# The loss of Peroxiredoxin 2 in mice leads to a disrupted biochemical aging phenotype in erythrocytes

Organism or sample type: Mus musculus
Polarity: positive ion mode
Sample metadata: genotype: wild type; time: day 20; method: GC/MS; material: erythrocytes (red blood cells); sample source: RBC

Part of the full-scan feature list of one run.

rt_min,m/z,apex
6.82,193.1,6.1e4
6.82,146.6,1.6e5
6.82,86.1,1.1e5
6.82,145.9,6.0e4
6.83,131.0,8.4e4
6.88,144.1,9.7e4
6.90,145.8,8.0e4
6.90,217.3,2.8e5
6.90,216.1,2.2e5
6.90,278.3,2.0e5
6.90,76.1,1.1e5
6.90,189.0,1.1e5
6.90,202.5,8.4e4
6.90,116.1,8.2e4
6.90,117.1,8.0e4
6.90,130.7,7.3e4
6.90,306.4,6.7e4
6.90,131.9,6.1e4
6.91,59.1,1.9e5
6.91,146.3,1.0e5
6.91,189.3,9.8e4
6.91,115.2,9.2e4
6.91,114.0,9.1e4
6.91,103.0,8.7e4
6.91,131.2,8.7e4
6.91,130.0,7.6e4
6.91,221.2,7.5e4
6.91,100.2,2.0e5
6.91,133.1,1.6e5
6.91,58.1,1.2e5
6.91,132.3,8.5e4
6.91,98.2,8.2e4
6.91,86.0,7.0e4
6.91,99.2,6.9e4
6.91,172.1,6.4e4
6.91,167.2,1.0e5
6.91,182.1,9.1e4
6.91,70.1,8.0e4
6.91,84.1,7.9e4
6.91,191.1,7.9e4
6.91,226.2,7.5e4
6.91,70.5,6.9e4
6.91,85.2,6.0e4
6.92,299.2,9.9e4
6.94,56.2,6.2e4
6.94,215.3,1.3e5
6.94,117.1,9.7e4
6.94,96.2,6.0e4
6.94,76.7,1.2e5
6.95,221.2,9.1e4
6.97,267.1,7.4e4
6.98,209.1,9.5e4
6.99,191.1,1.2e5
7.00,299.3,6.0e4
7.01,96.0,8.2e4
7.02,209.1,8.8e4
7.03,206.7,1.8e5
7.03,126.1,1.6e5
7.03,172.2,1.4e5
7.03,131.2,8.2e4
7.03,173.2,7.6e4
7.04,117.1,1.8e5
7.04,74.1,1.4e5
7.04,58.1,1.2e5
7.04,114.8,1.0e5
7.04,116.2,7.4e4
7.04,188.2,6.8e4
7.04,71.1,7.4e4
7.04,215.3,7.0e4
7.04,147.9,6.8e4
7.08,155.0,1.0e5
7.08,96.3,6.3e4
7.08,99.1,9.2e4
7.08,133.0,8.4e4
7.08,263.2,6.6e4
7.09,77.0,2.6e5
7.09,296.2,6.7e4
7.09,96.0,1.3e5
7.09,55.2,7.0e4
7.10,56.1,1.3e5
7.10,120.2,8.8e4
7.10,111.6,7.1e4
7.10,202.3,6.1e4
7.10,82.0,6.0e4
7.10,291.2,2.7e5
7.10,216.7,1.1e5
7.10,118.2,7.5e4
7.11,220.2,1.7e5
7.11,100.8,1.4e5
7.11,292.4,1.3e5
7.11,128.1,1.1e5
7.11,146.3,1.1e5
7.11,221.2,1.1e5
7.11,217.5,1.0e5
7.11,59.2,9.9e4
7.11,132.2,9.4e4
7.11,57.1,9.3e4
7.11,100.0,8.5e4
7.11,129.2,8.1e4
7.11,221.1,1.2e5
7.11,148.1,1.1e5
7.11,131.1,8.1e4
7.11,101.3,7.7e4
7.12,206.3,6.7e4
7.14,76.1,8.2e4
7.14,192.2,7.7e4
7.14,299.1,6.7e4
7.17,206.5,1.1e5
7.18,96.4,6.3e4
7.18,209.1,8.0e4
7.19,72.3,1.1e5
7.20,204.9,7.1e4
7.21,192.1,9.2e4
7.23,96.0,8.1e4
7.26,206.6,1.5e5
7.27,133.0,8.1e4
7.27,193.1,6.7e4
7.28,146.3,9.0e4
7.29,281.2,9.2e4
7.29,192.2,7.2e4
7.31,280.8,8.1e4
7.32,114.1,6.6e4
7.32,146.7,1.8e5
7.32,269.2,1.3e5
7.32,270.2,7.4e4
7.33,221.1,6.5e4
7.33,71.7,6.5e4
7.34,192.2,9.9e4
7.36,120.1,6.7e4
7.36,209.1,8.8e4
7.36,133.0,8.0e4
7.36,149.3,7.2e4
7.36,72.2,6.9e4
7.37,96.2,9.0e4
7.38,146.6,1.7e5
7.39,244.2,9.2e4
7.39,160.1,5.9e4
7.39,281.1,1.4e5
7.39,206.2,9.0e4
7.41,56.1,2.1e5
7.41,96.2,1.4e5
7.41,70.2,9.4e4
7.41,110.1,7.5e4
7.41,124.7,1.6e5
7.41,55.1,9.5e4
7.41,68.2,8.0e4
7.41,169.4,6.6e4
7.41,95.3,6.6e4
7.41,191.9,6.9e4
7.42,72.2,9.8e4
7.43,209.1,7.9e4
7.43,149.0,7.4e4
7.44,69.0,1.1e5
7.45,188.2,6.1e4
7.45,77.2,1.3e5
7.46,72.3,7.8e4
7.48,206.2,7.4e4
7.48,193.2,6.6e4
7.49,72.6,2.2e5
7.49,120.1,6.8e4
7.53,96.0,9.7e4
7.53,76.1,7.7e4
7.56,133.2,6.0e4
7.57,188.2,6.7e4
7.58,72.3,1.4e5
7.58,147.9,6.2e4
7.58,191.1,8.0e4
7.59,120.1,6.0e4
7.62,96.1,8.6e4
7.62,206.6,1.3e5
7.65,119.2,5.9e4
7.66,146.1,1.1e5
7.66,188.1,9.1e4
7.66,70.1,8.2e4
7.66,144.2,6.7e4
7.67,146.4,1.6e5
7.67,230.2,1.5e5
7.67,281.1,1.2e5
7.67,68.7,8.3e4
7.67,229.3,6.7e4
7.67,209.2,9.2e4
7.67,74.3,8.9e4
7.67,131.1,8.0e4
7.67,120.0,6.8e4
7.68,164.0,6.9e4
7.68,77.1,2.0e5
7.69,66.1,9.0e4
7.69,76.1,7.2e4
7.69,163.0,1.9e5
7.69,76.4,6.7e4
7.70,221.1,6.5e4
7.70,68.6,8.3e4
7.71,191.1,9.8e4
7.71,192.2,6.7e4
7.74,69.0,9.9e4
7.74,72.2,2.2e5
7.74,58.1,1.0e5
7.75,71.7,9.8e4
7.75,282.1,7.6e4
7.75,70.1,6.3e4
7.75,206.2,6.3e4
7.75,281.1,1.6e5
7.75,327.2,6.6e4
7.75,267.0,5.9e4
7.76,146.3,7.3e4
7.77,156.0,7.0e4
7.77,299.1,7.0e4
7.79,205.3,6.4e4
7.80,131.2,7.4e4
7.80,150.6,1.1e5
7.80,265.3,6.6e4
7.81,151.1,1.1e5
7.82,280.7,1.1e5
7.82,206.2,1.0e5
7.82,70.1,7.1e4
7.82,83.9,6.6e4
7.82,265.2,6.5e4
7.83,69.0,1.4e5
7.83,117.0,1.2e5
7.83,118.1,7.3e4
7.83,63.1,6.7e4
7.83,67.1,6.0e4
7.83,104.1,2.1e5
7.83,72.3,2.0e5
7.83,148.1,2.0e5
7.83,55.1,1.6e5
7.83,189.3,1.5e5
7.83,103.1,1.4e5
7.83,79.1,1.4e5
7.83,56.1,1.4e5
7.83,134.2,1.3e5
7.83,89.2,1.3e5
7.83,106.0,1.1e5
7.83,119.3,9.4e4
7.83,76.0,8.8e4
7.83,188.3,7.1e4
7.83,369.2,6.1e4
7.83,115.2,5.9e4
7.83,133.1,2.4e5
7.83,51.1,8.3e4
7.83,168.0,6.3e4
7.83,120.2,6.3e4
7.83,299.1,6.2e4
7.83,52.9,6.0e4
7.86,170.1,1.8e5
7.87,149.1,1.1e5
7.88,233.1,1.6e5
7.88,245.0,9.9e4
7.88,189.2,7.4e4
7.88,234.1,6.6e4
7.88,55.1,7.0e4
7.88,71.8,6.6e4
7.88,131.2,6.1e4
7.88,101.1,6.0e4
7.90,280.9,8.7e4
7.90,192.1,8.4e4
7.93,209.1,1.0e5
7.93,133.2,6.5e4
7.94,72.6,1.5e5
7.97,144.4,5.9e4
7.97,206.4,9.2e4
7.97,133.0,6.5e4
7.98,281.2,1.6e5
7.98,70.1,6.1e4
7.99,120.1,7.8e4
8.00,133.2,7.3e4
8.03,96.1,6.9e4
8.05,209.1,9.9e4
8.07,177.0,6.4e4
8.07,194.0,2.3e5
8.07,131.1,1.2e5
8.07,103.2,1.2e5
8.07,192.1,8.8e4
8.07,269.2,7.3e4
8.07,121.3,6.3e4
8.07,146.3,2.2e5
8.07,180.2,1.8e5
8.07,148.1,1.7e5
8.07,76.1,1.4e5
8.07,193.1,1.3e5
8.07,103.1,1.2e5
8.07,104.1,1.1e5
8.07,59.1,9.9e4
8.07,151.1,9.3e4
8.07,133.0,9.0e4
8.07,191.1,8.7e4
8.07,58.1,7.8e4
8.07,193.5,7.4e4
8.07,121.9,7.3e4
8.07,91.2,7.1e4
8.07,119.2,6.2e4
8.08,208.2,1.6e5
8.08,117.0,7.3e4
8.08,150.1,6.6e4
8.08,101.4,6.3e4
8.09,209.2,7.9e4
8.10,205.1,6.9e4
8.12,231.4,1.3e5
8.12,145.9,6.8e4
8.12,202.3,6.4e4
8.12,99.9,6.1e4
8.12,218.2,1.8e5
8.12,188.2,1.2e5
8.12,131.0,6.3e4
8.14,140.1,1.1e5
8.14,65.7,6.8e4
8.14,131.3,6.2e4
8.15,154.1,1.8e5
8.15,66.1,1.0e5
8.15,121.7,7.0e4
8.15,229.2,6.7e4
8.15,153.3,6.6e4
8.15,67.1,6.4e4
8.15,228.2,6.4e4
8.15,55.1,6.3e4
8.15,258.2,2.5e5
8.15,59.1,1.3e5
8.15,71.7,1.0e5
8.15,133.2,9.2e4
8.15,84.1,8.2e4
8.16,58.1,8.4e4
8.16,96.1,7.1e4
8.19,146.6,1.3e5
8.19,76.0,7.5e4
8.21,96.0,8.3e4
8.22,148.2,1.1e5
8.22,77.0,1.6e5
8.23,190.7,6.6e4
8.25,299.2,6.5e4
8.26,76.0,9.4e4
8.26,96.1,6.4e4
8.27,281.2,1.0e5
8.28,69.1,9.2e4
8.29,221.0,1.8e5
8.29,209.1,1.2e5
8.29,263.2,1.0e5
8.30,206.3,1.3e5
8.31,205.3,6.6e4
8.31,146.4,1.3e5
8.32,299.2,5.9e4
8.32,192.2,6.5e4
8.34,209.3,7.2e4
8.35,149.2,6.0e4
8.36,191.1,8.5e4
8.36,76.1,6.6e4
8.37,192.1,6.7e4
8.37,96.1,7.5e4
8.38,133.0,1.0e5
8.38,329.2,6.8e4
8.38,328.1,5.9e4
8.38,143.2,1.1e5
8.38,314.2,8.9e4
8.38,100.1,8.8e4
8.38,59.0,7.3e4
8.39,72.4,1.2e5
8.40,148.1,7.8e4
8.41,131.1,8.3e4
8.43,209.1,9.4e4
8.43,206.5,1.2e5
8.43,191.4,6.1e4
8.45,203.2,7.3e4
8.45,148.1,7.4e4
8.48,260.0,1.4e5
8.48,261.2,7.8e4
8.48,143.0,6.8e4
8.48,170.2,6.3e4
8.48,260.5,9.9e4
8.48,74.2,7.5e4
8.48,76.9,9.6e4
8.48,133.3,6.2e4
8.49,72.2,1.1e5
8.49,206.4,1.1e5
8.50,148.1,7.6e4
8.50,66.2,6.1e4
8.50,191.1,8.4e4
8.50,131.0,6.6e4
8.51,146.3,1.4e5
8.51,190.9,7.5e4
8.52,205.3,6.0e4
8.53,280.7,7.7e4
8.53,299.2,7.6e4
8.55,281.4,7.0e4
8.55,149.1,5.9e4
8.55,146.2,6.6e4
8.60,66.2,6.1e4
8.61,206.3,8.3e4
8.62,191.2,8.4e4
8.63,281.1,1.3e5
8.63,96.0,7.4e4
8.63,282.1,6.2e4
8.65,146.8,1.9e5
8.65,280.8,7.6e4
8.66,217.1,7.0e4
8.67,369.2,1.5e5
8.67,299.0,1.1e5
8.67,299.3,6.9e4
8.68,69.0,8.5e4
8.68,210.3,6.0e4
8.69,74.1,7.5e4
8.70,211.1,1.9e5
